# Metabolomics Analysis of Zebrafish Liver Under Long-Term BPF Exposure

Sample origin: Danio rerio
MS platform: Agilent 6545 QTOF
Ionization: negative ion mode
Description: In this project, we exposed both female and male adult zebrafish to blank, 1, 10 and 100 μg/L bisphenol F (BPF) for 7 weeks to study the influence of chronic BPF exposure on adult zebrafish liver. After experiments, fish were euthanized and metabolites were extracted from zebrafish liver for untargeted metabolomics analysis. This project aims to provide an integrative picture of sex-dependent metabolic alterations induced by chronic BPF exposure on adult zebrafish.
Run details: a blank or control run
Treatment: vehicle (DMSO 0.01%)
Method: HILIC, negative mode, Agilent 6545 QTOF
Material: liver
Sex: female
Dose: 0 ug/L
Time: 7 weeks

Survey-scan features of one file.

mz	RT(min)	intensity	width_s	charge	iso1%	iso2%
383.0	3.84	4.6e2	11	-	-	-
157.1	3.84	4.3e2	9	-	-	-
503.2	3.84	3.3e2	14	-	-	-
391.0	3.84	3.2e2	12	-	-	-
311.2	3.87	4.4e2	15	-	-	-
143.1	3.87	4.2e2	10	-	-	-
184.1	3.87	4.0e2	56	-	-	-
338.1	3.91	3.1e2	7	-	-	-
256.2	3.92	3.6e2	4	-	-	-
105.9	3.92	3.0e2	18	-	-	-
343.1	3.94	2.9e2	6	-	-	-
71.0	3.96	3.9e2	27	-	-	-
173.0	3.97	2.8e2	14	-	-	-
254.0	3.99	4.5e2	21	-	-	-
212.1	4.02	3.1e2	7	-	-	-
125.9	4.09	3.4e2	23	-	-	-
293.2	4.10	4.0e2	43	-	-	-
115.1	4.12	4.3e2	29	-	-	-
254.0	4.14	3.2e2	8	-	-	-
136.0	4.14	3.0e2	6	-	-	-
470.2	4.19	4.0e2	5	-	-	-
157.1	4.20	3.4e2	18	-	-	-
336.9	4.32	4.1e2	18	-	-	-
538.2	4.34	4.6e2	6	-	-	-
107.0	4.35	3.1e2	23	-	-	-
524.7	4.37	4.5e2	8	-	-	-
89.0	4.39	3.8e2	34	-	-	-
256.1	4.39	3.2e2	40	-	-	-
203.0	4.45	2.9e2	9	-	-	-
378.9	4.47	3.6e2	15	-	-	-
306.9	4.49	4.6e2	19	-	-	-
141.0	4.55	4.4e2	35	-	-	-
377.9	4.55	3.1e2	17	-	-	-
105.9	4.55	3.0e2	10	-	-	-
157.1	4.62	3.3e2	16	-	-	-
306.1	4.67	4.3e2	6	-	-	-
102.1	4.68	4.3e2	6	-	-	-
101.0	4.68	4.1e2	30	-	-	-
99.0	4.68	4.0e2	12	-	-	-
136.0	4.68	3.0e2	9	-	-	-
293.1	4.68	2.4e2	4	-	-	-
89.0	4.70	4.2e2	24	-	-	-
174.0	4.70	4.0e2	6	-	-	-
115.1	4.73	4.1e2	37	-	-	-
176.9	4.77	3.2e2	6	-	-	-
169.9	4.78	3.8e2	8	-	-	-
157.1	4.80	3.8e2	20	-	-	-
169.1	4.83	2.6e2	9	-	-	-
87.0	4.85	3.3e2	19	-	-	-
155.0	4.87	4.6e2	5	-	-	-
767.4	4.87	4.5e2	6	-	-	-
158.0	4.87	4.2e2	6	-	-	-
414.9	4.87	3.7e2	5	-	-	-
474.8	4.88	4.3e2	6	-	-	-
311.2	4.88	3.9e2	12	-	-	-
190.1	4.88	3.5e2	4	-	-	-
292.9	4.88	3.3e2	4	-	-	-
101.1	4.88	3.2e2	18	-	-	-
128.0	4.90	2.7e2	4	-	-	-
304.1	4.90	2.6e2	9	-	-	-
350.1	4.92	4.0e2	5	-	-	-
258.9	4.92	3.9e2	53	-	-	-
256.2	4.92	3.0e2	12	-	-	-
237.1	4.93	4.1e2	25	-	-	-
143.1	4.95	4.1e2	21	-	-	-
140.1	4.98	4.2e2	40	-	-	-
348.9	5.00	4.5e2	14	-	-	-
157.1	5.03	3.4e2	17	-	-	-
132.0	5.05	3.6e2	5	-	-	-
162.8	5.07	3.4e2	8	-	-	-
292.1	5.08	3.8e2	18	-	-	-
160.9	5.08	3.6e2	4	-	-	-
312.0	5.10	4.0e2	10	-	-	-
167.0	5.13	3.4e2	10	-	-	-
143.1	5.13	3.4e2	16	-	-	-
81.0	5.15	2.5e2	8	-	-	-
85.0	5.17	3.3e2	8	-	-	-
189.0	5.22	3.0e2	7	-	-	-
239.0	5.23	4.4e2	5	-	-	-
335.0	5.23	3.1e2	5	-	-	-
135.9	5.26	4.6e2	22	-	-	-
229.1	5.26	4.2e2	29	-	-	-
116.0	5.28	4.5e2	8	-	-	-
311.1	5.28	3.2e2	6	-	-	-
101.0	5.28	3.2e2	47	-	-	-
195.9	5.30	2.7e2	10	-	-	-
85.0	5.31	3.0e2	12	-	-	-
279.1	5.33	3.3e2	4	-	-	-
131.0	5.35	4.6e2	5	-	-	-
173.1	5.36	3.6e2	16	-	-	-
161.0	5.36	2.7e2	9	-	-	-
185.0	5.40	3.9e2	5	-	-	-
560.9	5.40	3.4e2	42	-	-	-
292.9	5.41	4.0e2	20	-	-	-
123.9	5.41	3.2e2	5	-	-	-
256.2	5.41	3.1e2	23	-	-	-
237.1	5.43	4.0e2	26	-	-	-
325.2	5.43	2.6e2	11	-	-	-
269.0	5.45	3.6e2	4	-	-	-
365.0	5.45	2.9e2	5	-	-	-
339.0	5.46	4.0e2	7	-	-	-
293.2	5.48	3.9e2	24	-	-	-
161.0	5.48	3.7e2	9	-	-	-
287.1	5.50	4.4e2	6	-	-	-
140.1	5.50	3.9e2	26	-	-	-
157.1	5.51	4.1e2	52	-	-	-
190.0	5.53	3.4e2	14	-	-	-
168.1	5.55	4.1e2	6	-	-	-
157.1	5.56	3.7e2	38	-	-	-
214.1	5.58	3.8e2	5	-	-	-
105.9	5.58	3.6e2	43	-	-	-
145.0	5.58	3.2e2	20	-	-	-
278.1	5.61	4.0e2	10	-	-	-
160.1	5.61	2.6e2	4	-	-	-
347.1	5.63	4.2e2	6	-	-	-
90.0	5.63	2.9e2	7	-	-	-
180.1	5.65	4.3e2	5	-	-	-
404.0	5.65	4.2e2	13	-	-	-
87.0	5.68	4.6e2	68	-	-	-
188.0	5.70	3.4e2	4	-	-	-
127.0	5.71	3.2e2	6	-	-	-
377.0	5.80	4.4e2	13	-	-	-
377.1	5.80	3.7e2	9	-	-	-
256.2	5.80	3.3e2	12	-	-	-
293.2	5.81	3.5e2	18	-	-	-
455.1	5.83	3.7e2	7	-	-	-
158.0	5.85	3.3e2	5	-	-	-
190.1	5.88	2.7e2	6	-	-	-
173.0	5.88	2.7e2	7	-	-	-
252.1	5.89	3.0e2	7	-	-	-
282.0	5.89	2.7e2	5	-	-	-
239.0	5.91	3.7e2	7	-	-	-
145.0	5.91	2.9e2	9	-	-	-
117.0	5.93	4.3e2	14	-	-	-
463.1	5.93	3.6e2	4	-	-	-
201.0	5.93	3.3e2	10	-	-	-
192.0	5.93	2.9e2	9	-	-	-
349.2	5.94	4.3e2	6	-	-	-
107.0	5.94	3.8e2	7	-	-	-
237.1	5.94	3.2e2	10	-	-	-
157.1	5.98	3.1e2	17	-	-	-
254.0	5.99	2.9e2	7	-	-	-
256.2	6.06	2.8e2	10	-	-	-
128.0	6.08	3.7e2	4	-	-	-
374.0	6.21	4.6e2	6	-	-	-
111.9	6.21	3.5e2	6	-	-	-
82.0	6.23	4.0e2	7	-	-	-
501.0	6.23	3.7e2	5	-	-	-
81.0	6.28	3.7e2	20	-	-	-
87.0	6.33	2.9e2	5	-	-	-
404.1	6.34	3.8e2	5	-	-	-
165.0	6.39	3.4e2	4	-	-	-
125.0	6.48	4.5e2	4	-	-	-
187.0	6.48	3.9e2	9	-	-	-
157.1	6.51	2.9e2	6	-	-	-
155.1	6.54	4.2e2	8	-	-	-
115.1	6.54	4.2e2	65	-	-	-
157.1	6.57	2.5e2	14	-	-	-
446.1	6.64	4.6e2	17	-	-	-
683.2	6.64	3.8e2	9	-	-	-
328.0	6.64	3.5e2	10	-	-	-
101.0	6.64	3.2e2	27	-	-	-
377.1	6.66	4.3e2	8	-	-	-
171.0	6.66	3.8e2	27	-	-	-
143.1	6.66	3.5e2	10	-	-	-
281.1	6.66	3.5e2	16	-	-	-
87.0	6.67	4.4e2	27	-	-	-
551.1	6.67	3.3e2	9	-	-	-
175.0	6.69	4.1e2	14	-	-	-
157.1	6.71	3.1e2	7	-	-	-
252.0	6.74	3.7e2	5	-	-	-
135.0	6.74	2.9e2	12	-	-	-
85.0	6.76	3.8e2	20	-	-	-
188.1	6.79	2.8e2	5	-	-	-
766.1	6.82	3.8e2	5	-	-	-
648.2	6.82	3.4e2	5	-	-	-
272.1	6.84	4.4e2	6	-	-	-
152.5	6.87	4.5e2	8	-	-	-
258.0	6.87	3.4e2	5	-	-	-
121.0	6.91	2.5e2	19	-	-	-
969.2	6.92	4.4e2	6	-	-	-
809.2	6.94	4.6e2	6	-	-	-
143.1	6.97	3.0e2	14	-	-	-
87.0	6.97	2.8e2	9	-	-	-
115.1	7.06	4.0e2	21	-	-	-
427.1	7.14	4.5e2	5	-	-	-
209.0	7.20	3.4e2	6	-	-	-
105.9	7.22	2.8e2	7	-	-	-
83.0	7.24	4.2e2	11	-	-	-
193.0	7.24	3.6e2	11	-	-	-
256.2	7.24	2.6e2	13	-	-	-
675.2	7.25	4.6e2	5	-	-	-
129.0	7.25	3.2e2	5	-	-	-
549.2	7.27	3.4e2	15	-	-	-
401.0	7.30	4.3e2	6	-	-	-
827.2	7.30	3.2e2	5	-	-	-
281.1	7.32	2.9e2	9	-	-	-
85.0	7.34	3.8e2	13	-	-	-
191.0	7.34	3.2e2	14	-	-	-
157.1	7.34	2.9e2	31	-	-	-
